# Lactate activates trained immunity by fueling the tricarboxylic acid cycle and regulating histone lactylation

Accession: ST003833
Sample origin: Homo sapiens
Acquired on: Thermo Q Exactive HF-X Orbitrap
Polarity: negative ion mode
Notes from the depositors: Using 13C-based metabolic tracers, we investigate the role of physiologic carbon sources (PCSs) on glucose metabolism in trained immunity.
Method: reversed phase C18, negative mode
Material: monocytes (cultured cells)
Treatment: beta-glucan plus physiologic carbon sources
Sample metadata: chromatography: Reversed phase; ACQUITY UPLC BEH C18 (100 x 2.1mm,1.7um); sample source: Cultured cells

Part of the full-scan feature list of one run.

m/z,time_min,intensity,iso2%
94.5704,10.06,8.4e4,-
297.1529,10.06,7.9e4,-
265.1474,10.06,7.7e4,-
376.9272,10.06,7.7e4,-
393.2936,10.06,7.5e4,-
126.0310,10.06,5.1e4,-
187.9419,10.06,4.6e4,-
453.2703,10.06,4.4e4,-
208.9777,10.06,3.6e4,-
376.7756,10.06,3.3e4,-
301.2167,10.06,3.0e4,-
377.7742,10.06,2.7e4,-
91.8126,10.06,2.6e4,-
419.2564,10.07,2.8e5,-
325.1840,10.07,2.7e5,-
168.9489,10.07,2.6e5,-
546.2804,10.07,2.5e5,-
339.2000,10.07,2.2e5,-
381.2596,10.07,1.7e5,40
94.3208,10.07,1.4e5,-
277.9491,10.07,1.4e5,-
280.5253,10.07,1.3e5,-
379.1581,10.07,1.2e5,-
315.2093,10.07,1.1e5,-
393.2851,10.07,1.1e5,-
423.2598,10.07,1.0e5,-
375.2574,10.07,9.9e4,-
70.0609,10.07,9.9e4,-
94.5707,10.07,9.2e4,-
186.1136,10.07,8.8e4,-
80.6872,10.07,8.6e4,-
415.2073,10.07,8.2e4,-
748.5324,10.07,7.4e4,-
96.9696,10.07,6.9e4,-
242.1761,10.07,6.8e4,-
593.3711,10.07,6.5e4,-
125.0010,10.07,6.2e4,-
119.5753,10.07,6.2e4,-
231.9315,10.07,6.2e4,-
421.2795,10.07,5.9e4,-
